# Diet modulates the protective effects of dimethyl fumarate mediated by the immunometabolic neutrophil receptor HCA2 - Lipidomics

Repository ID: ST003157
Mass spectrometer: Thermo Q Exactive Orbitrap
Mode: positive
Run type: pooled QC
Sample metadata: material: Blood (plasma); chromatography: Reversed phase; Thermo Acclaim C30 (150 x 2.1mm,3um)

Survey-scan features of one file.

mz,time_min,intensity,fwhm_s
659.5229,15.23,1.9e6,25
1645.3448,15.23,1.8e6,8
628.6036,15.23,1.7e6,10
839.6999,15.23,1.6e6,18
646.6136,15.23,9.3e5,10
1632.3070,15.23,6.2e5,11
861.6855,15.23,4.6e5,16
890.6230,15.23,3.6e5,17
1012.7374,15.23,3.2e5,10
1634.3123,15.23,2.8e5,16
810.6832,15.28,1.2e7,8
630.6191,15.28,8.4e6,10
892.6810,15.28,2.3e6,17
1642.3399,15.28,1.8e6,10
612.6085,15.28,1.2e6,10
914.6611,15.28,5.3e5,14
901.6554,15.28,4.2e5,10
648.6292,15.28,4.2e5,12
869.7323,15.28,2.4e5,10
685.5387,15.32,2.1e6,11
680.5840,15.32,1.0e6,14
1369.3859,15.32,6.0e5,10
1195.8434,15.32,4.6e5,8
1217.8254,15.32,4.1e5,11
774.6028,15.32,3.1e5,14
519.4419,15.32,2.7e5,8
701.5135,15.32,2.3e5,8
996.7443,15.39,1.1e6,13
555.5820,15.42,3.8e5,12
1498.9388,15.42,2.7e5,14
758.6077,15.46,4.8e6,14
529.4626,15.46,3.0e6,12
671.5237,15.46,2.0e6,12
617.5880,15.46,1.5e6,14
666.5683,15.46,1.4e6,12
780.5899,15.46,1.1e6,14
569.4550,15.46,8.1e5,12
642.5816,15.46,7.8e5,10
586.5932,15.46,7.0e5,12
802.5727,15.46,6.8e5,14
694.5990,15.46,6.0e5,12
545.4575,15.46,5.4e5,12
473.3997,15.46,4.2e5,12
1593.3218,15.46,3.3e5,10
546.4631,15.46,3.3e5,12
870.5592,15.46,3.1e5,14
766.6575,15.50,9.5e6,12
784.6685,15.50,8.1e6,12
866.6645,15.50,4.2e6,15
604.6038,15.50,4.1e6,12
970.7281,15.50,2.3e6,11
1590.3112,15.50,7.4e5,11
888.6471,15.50,6.3e5,14
874.6331,15.50,5.4e5,12
992.7102,15.50,3.5e5,11
602.5886,15.50,3.3e5,12
1010.6125,15.50,2.9e5,12
835.6674,15.55,1.2e7,14
868.6797,15.55,2.7e6,22
850.6691,15.55,2.1e6,21
695.5598,15.55,8.7e5,11
654.6408,15.55,6.6e5,10
631.5284,15.55,5.4e5,13
1107.6195,15.55,4.1e5,16
1621.3379,15.55,3.5e5,14
890.6621,15.55,3.5e5,21
872.6523,15.55,3.2e5,19
669.6218,15.55,2.7e5,11
690.6043,15.55,2.4e5,13
906.2612,15.59,3.4e6,11
903.6562,15.59,2.2e6,16
971.6445,15.59,8.6e5,16
1039.6320,15.59,5.9e5,18
657.5441,15.59,3.7e5,14
920.6461,15.59,3.4e5,16
893.6276,15.59,2.4e5,16
647.5206,15.62,9.9e5,14
642.5660,15.62,4.3e5,8
1175.6077,15.62,2.3e5,21
827.6723,15.65,8.2e5,14
685.4376,15.65,4.6e5,17
900.6861,15.65,3.8e5,17
864.6862,15.65,3.6e5,19
935.7330,15.67,9.1e5,11
711.5559,15.67,2.3e5,13
1498.9399,15.69,7.3e5,11
1520.9222,15.69,4.3e5,8
1515.9669,15.69,3.0e5,11
618.5805,15.69,2.4e5,11
688.6236,15.76,2.3e6,12
666.6416,15.76,2.0e6,11
808.6238,15.76,1.1e6,21
648.6307,15.76,3.1e5,16
842.6651,15.78,4.9e6,19
827.7033,15.78,4.8e6,16
789.6865,15.78,2.2e6,16
849.6853,15.78,9.8e5,16
593.5999,15.78,9.6e5,11
972.7453,15.78,8.8e5,11
864.6467,15.78,5.5e5,24
615.5818,15.78,5.5e5,11
946.7294,15.78,3.9e5,11
917.6733,15.78,3.3e5,15
756.6162,15.78,2.3e5,11
1014.7474,15.78,2.2e5,14
832.6659,15.83,1.2e6,12
656.5975,15.83,9.2e5,12
784.6244,15.83,7.4e5,14
811.6674,15.83,4.3e5,21
992.7643,15.83,3.5e5,12
792.6725,15.83,3.4e5,14
752.6213,15.83,3.1e5,10
634.6154,15.83,2.5e5,12
810.6870,15.83,2.4e5,10
616.6052,15.88,3.4e5,12
858.6398,15.88,2.8e5,11
619.6033,15.90,3.8e5,12
840.6825,15.90,2.4e5,21
662.6068,15.93,3.0e6,10
640.6248,15.93,2.4e6,12
622.6139,15.93,4.4e5,12
875.6718,15.93,3.1e5,21
669.5442,15.93,2.7e5,12
705.5019,15.96,3.8e5,27
833.7098,15.99,2.0e6,12
684.6502,15.99,1.0e6,10
902.7006,15.99,9.0e5,16
820.6631,15.99,8.1e5,10
846.7055,15.99,8.0e5,10
746.6066,15.99,7.8e5,18
804.6484,15.99,6.4e5,15
889.6896,15.99,4.4e5,12
782.6068,15.99,3.7e5,10
677.5477,15.99,3.1e5,10
1463.2837,15.99,3.0e5,9
891.6544,16.04,5.5e6,15
959.6420,16.04,1.9e6,15
1027.6297,16.04,1.3e6,17
1095.6173,16.04,9.8e5,15
908.6442,16.04,8.8e5,13
881.6252,16.04,6.2e5,15
1624.3436,16.04,6.1e5,8
874.6684,16.04,6.1e5,22
830.6631,16.04,6.0e5,30
855.6928,16.04,5.9e5,12
630.5796,16.04,5.8e5,13
839.6376,16.04,5.4e5,12
905.6697,16.04,5.4e5,15
1163.6054,16.04,5.0e5,17
824.1679,16.04,4.0e5,10
973.6575,16.04,3.7e5,15
1041.6451,16.04,3.6e5,17
1109.6326,16.04,3.6e5,17
976.6306,16.04,3.6e5,17
808.6618,16.04,3.3e5,12
733.5949,16.04,3.1e5,10
996.7407,16.04,3.1e5,10
764.5922,16.04,3.0e5,13
796.6234,16.04,2.8e5,13
949.6126,16.04,2.7e5,17
1224.5051,16.04,2.6e5,6
590.5874,16.04,2.5e5,13
1231.5926,16.04,2.5e5,17
1112.6075,16.04,2.5e5,14
1044.6196,16.04,2.3e5,17
948.7424,16.08,4.7e5,9
964.7373,16.08,4.3e5,9
1017.5998,16.08,2.4e5,17
517.4614,16.08,2.3e5,8
827.6706,16.10,3.2e5,16
923.5924,16.13,2.4e5,19
829.2671,16.15,4.6e5,9
810.6370,16.26,2.2e6,14
915.7054,16.26,8.9e5,28
832.6197,16.26,5.2e5,23
669.6177,16.26,4.2e5,15
888.6475,16.26,3.8e5,8
600.6069,16.26,3.6e5,26
854.6009,16.26,3.5e5,11
875.7130,16.26,3.2e5,14
780.6701,16.28,6.5e6,12
798.6811,16.28,5.5e6,12
618.6178,16.28,2.6e6,12
671.5571,16.28,2.5e6,11
619.5260,16.28,1.6e6,9
668.6523,16.28,1.3e6,14
876.6823,16.28,1.3e6,28
784.6202,16.28,9.6e5,11
737.5690,16.28,9.1e5,10
429.3721,16.28,4.9e5,23
909.7140,16.28,2.5e5,10
856.6179,16.28,2.4e5,10
1258.0737,16.34,2.1e6,9
1310.1022,16.34,1.9e6,9
830.7057,16.34,1.6e6,11
758.6040,16.34,1.5e6,12
1459.2086,16.34,1.5e6,9
834.6357,16.34,1.4e6,15
631.5639,16.34,1.3e6,9
850.6646,16.34,1.2e6,16
